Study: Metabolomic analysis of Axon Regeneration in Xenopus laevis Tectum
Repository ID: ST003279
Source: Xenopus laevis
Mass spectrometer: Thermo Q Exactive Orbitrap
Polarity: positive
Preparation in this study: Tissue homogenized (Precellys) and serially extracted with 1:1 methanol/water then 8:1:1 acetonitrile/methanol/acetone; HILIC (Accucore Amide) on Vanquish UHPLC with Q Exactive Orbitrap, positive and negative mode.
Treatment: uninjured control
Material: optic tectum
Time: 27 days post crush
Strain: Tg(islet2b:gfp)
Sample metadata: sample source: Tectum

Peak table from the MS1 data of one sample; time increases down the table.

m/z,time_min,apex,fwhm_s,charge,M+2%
331.208,1.63,2.9e5,4,-,-
537.338,1.63,2.8e5,4,-,-
119.118,1.63,2.8e5,6,-,-
675.325,1.63,2.8e5,6,-,-
531.385,1.63,2.8e5,4,-,-
305.167,1.63,2.7e5,4,-,-
371.276,1.63,2.7e5,4,-,-
221.074,1.63,2.7e5,6,-,-
659.582,1.63,2.7e5,4,1,-
572.435,1.63,2.6e5,16,-,-
285.289,1.63,2.6e5,4,-,-
527.273,1.63,2.6e5,4,-,-
437.235,1.63,2.6e5,4,-,-
302.283,1.63,2.6e5,6,-,-
591.385,1.63,2.6e5,4,-,-
475.302,1.63,2.6e5,7,-,-
97.076,1.63,2.5e5,4,-,-
630.477,1.63,2.5e5,5,-,-
473.263,1.63,2.4e5,8,1,-
91.054,1.63,2.4e5,4,-,-
338.260,1.63,2.4e5,4,-,-
600.466,1.63,2.4e5,19,-,-
658.508,1.63,2.4e5,16,-,-
186.185,1.63,2.3e5,9,-,-
385.291,1.63,2.3e5,4,-,-
245.110,1.63,2.3e5,6,-,-
437.192,1.63,2.3e5,4,-,-
172.169,1.63,2.3e5,3,-,-
571.299,1.63,2.2e5,4,-,-
644.492,1.63,2.2e5,8,1,-
228.232,1.63,2.2e5,4,-,-
285.327,1.63,2.2e5,4,-,-
206.078,1.63,2.1e5,4,-,-
563.354,1.63,2.1e5,6,-,-
308.242,1.63,2.1e5,7,1,-
702.534,1.63,2.1e5,4,-,-
374.341,1.63,2.1e5,4,-,-
503.354,1.63,2.1e5,4,-,-
431.276,1.63,2.0e5,7,-,-
533.344,1.63,2.0e5,6,-,-
272.294,1.63,2.0e5,6,-,-
742.448,1.63,2.0e5,4,-,-
405.260,1.63,2.0e5,7,-,-
465.260,1.63,2.0e5,7,-,-
114.128,1.63,2.0e5,4,-,-
581.364,1.63,1.9e5,4,-,-
434.311,1.63,1.9e5,4,-,-
270.315,1.63,1.9e5,4,-,-
564.357,1.63,1.9e5,4,-,-
215.125,1.63,1.9e5,6,-,-
206.076,1.63,1.9e5,4,-,-
371.091,1.63,1.9e5,4,-,-
314.216,1.63,1.8e5,4,-,-
635.411,1.63,1.8e5,6,-,-
540.373,1.63,1.8e5,4,-,-
242.247,1.63,1.8e5,7,-,-
615.325,1.63,1.8e5,5,-,-
239.148,1.63,1.8e5,13,-,-
130.159,1.63,1.8e5,6,-,-
489.317,1.63,1.8e5,6,-,-
127.123,1.63,1.8e5,3,-,-
342.336,1.63,1.8e5,9,-,-
400.304,1.63,1.8e5,5,1,-
197.094,1.63,1.8e5,6,-,-
786.474,1.63,1.8e5,4,-,-
214.216,1.63,1.7e5,9,-,-
434.266,1.63,1.7e5,5,-,-
357.260,1.63,1.7e5,5,-,-
87.092,1.63,1.7e5,7,-,-
444.307,1.63,1.7e5,6,-,-
616.461,1.63,1.7e5,15,-,-
270.190,1.63,1.6e5,6,-,-
144.138,1.63,1.6e5,6,-,-
296.242,1.63,1.6e5,5,-,-
575.411,1.63,1.6e5,4,-,-
316.320,1.63,1.6e5,8,-,-
752.514,1.63,1.6e5,5,1,-
540.424,1.63,1.6e5,6,-,-
402.169,1.63,1.6e5,5,-,-
721.505,1.63,1.5e5,4,1,-
312.362,1.63,1.5e5,4,-,-
71.082,1.63,1.5e5,4,-,-
408.367,1.63,1.5e5,4,-,-
489.338,1.63,1.5e5,4,-,-
517.370,1.63,1.5e5,4,-,-
505.312,1.63,1.5e5,7,-,-
322.294,1.63,1.5e5,9,-,-
452.393,1.63,1.4e5,4,-,-
422.383,1.63,1.4e5,6,-,-
946.774,1.63,1.4e5,19,1,-
195.149,1.63,1.4e5,6,-,-
439.221,1.63,1.4e5,7,-,-
333.188,1.63,1.4e5,5,-,-
540.445,1.63,1.4e5,8,-,-
230.247,1.63,1.3e5,4,-,-
376.258,1.63,1.3e5,6,-,-
265.079,1.63,1.3e5,4,-,-
608.384,1.63,1.3e5,4,-,-
674.503,1.63,1.3e5,10,-,-
466.409,1.63,1.3e5,6,-,-
625.391,1.63,1.3e5,4,-,-
122.096,1.63,1.3e5,6,-,-
603.321,1.63,1.3e5,16,-,-
342.101,1.63,1.3e5,6,-,-
387.086,1.63,1.3e5,4,-,-
405.052,1.63,1.3e5,3,-,-
449.347,1.63,1.2e5,5,-,-
277.082,1.63,1.2e5,6,-,-
457.276,1.63,1.2e5,5,-,-
688.518,1.63,1.2e5,8,-,-
698.533,1.63,1.2e5,5,-,-
547.380,1.63,1.2e5,4,-,-
660.487,1.63,1.2e5,4,-,-
526.357,1.63,1.2e5,10,-,-
148.096,1.63,1.2e5,8,-,-
313.198,1.63,1.2e5,5,-,-
243.155,1.63,1.2e5,10,-,-
281.110,1.63,1.1e5,4,-,-
659.351,1.63,1.1e5,7,-,-
809.481,1.63,1.1e5,4,-,-
496.419,1.63,1.1e5,17,-,-
280.190,1.63,1.1e5,4,-,-
685.433,1.63,1.1e5,7,-,-
340.257,1.63,1.1e5,6,-,-
334.286,1.63,1.1e5,4,-,-
619.437,1.63,1.1e5,4,-,-
713.420,1.63,1.1e5,6,-,-
732.545,1.63,1.1e5,4,-,-
99.056,1.63,1.1e5,7,-,-
141.102,1.63,1.0e5,3,-,-
584.471,1.63,1.0e5,4,-,-
510.435,1.63,1.0e5,5,-,-
180.059,1.63,1.0e5,6,-,-
202.180,1.63,1.0e5,5,-,-
416.284,1.63,1.0e5,5,-,-
368.288,1.63,1.0e5,5,-,-
252.143,1.63,1.0e5,5,-,-
250.118,1.63,1.0e5,7,-,-
580.330,1.63,1.0e5,4,-,-
481.260,1.63,9.9e4,5,-,-
652.409,1.63,9.8e4,7,-,-
206.102,1.63,9.6e4,9,-,-
746.560,1.63,9.4e4,8,-,-
243.094,1.63,9.3e4,4,-,-
669.417,1.63,9.2e4,6,-,-
342.211,1.63,9.2e4,7,-,-
790.586,1.63,9.1e4,4,-,-
372.258,1.63,9.1e4,7,-,-
391.192,1.63,9.0e4,6,-,-
155.154,1.63,9.0e4,5,-,-
352.181,1.63,9.0e4,6,-,-
420.330,1.63,9.0e4,7,-,-
249.105,1.63,8.9e4,6,-,-
102.128,1.67,4.0e5,7,1,-
240.180,1.67,3.7e5,6,-,-
82.053,1.67,3.1e5,5,-,-
97.040,1.67,2.6e5,5,-,-
224.185,1.67,2.0e5,6,-,-
182.190,1.67,1.7e5,7,1,-
106.086,1.67,1.6e5,6,-,-
222.169,1.67,1.3e5,7,-,-
250.201,1.67,1.2e5,5,-,-
138.066,1.67,1.2e5,7,-,-
336.310,1.67,1.1e5,6,-,-
90.092,1.67,9.1e4,6,-,-
122.081,1.67,9.1e4,5,-,-
166.107,1.67,8.9e4,6,-,-
460.253,1.67,8.8e4,6,-,-
100.112,1.70,1.3e5,3,-,-
115.123,1.84,1.4e5,4,-,-
79.990,1.86,1.4e5,5,-,-
282.315,2.00,1.2e6,4,1,22
88.112,2.00,1.0e6,4,-,-
305.156,2.00,1.0e6,4,1,-
217.104,2.00,9.7e5,4,-,-
360.361,2.00,9.2e5,4,1,-
261.130,2.00,8.8e5,4,-,-
146.117,2.00,8.2e5,4,-,-
118.086,2.00,4.8e5,4,-,-
321.130,2.00,4.7e5,4,-,-
273.166,2.00,4.5e5,4,1,-
346.309,2.00,4.5e5,4,1,-
349.182,2.00,4.4e5,4,-,-
277.104,2.00,4.4e5,4,-,-
353.144,2.00,4.2e5,4,1,-
263.088,2.00,3.9e5,4,1,-
233.200,2.00,3.8e5,4,1,-
365.156,2.00,3.8e5,4,-,-
482.403,2.00,3.4e5,7,-,-
320.288,2.00,3.4e5,4,1,-
314.304,2.00,3.2e5,4,1,-
337.145,2.00,2.9e5,4,1,-
318.278,2.00,2.9e5,4,-,-
526.429,2.00,2.8e5,4,-,-
312.288,2.00,2.8e5,4,1,-
296.294,2.00,2.8e5,4,-,-
409.182,2.00,2.5e5,4,-,-
270.278,2.00,2.5e5,4,-,-
233.078,2.00,2.4e5,4,-,-
468.388,2.00,2.2e5,4,-,-
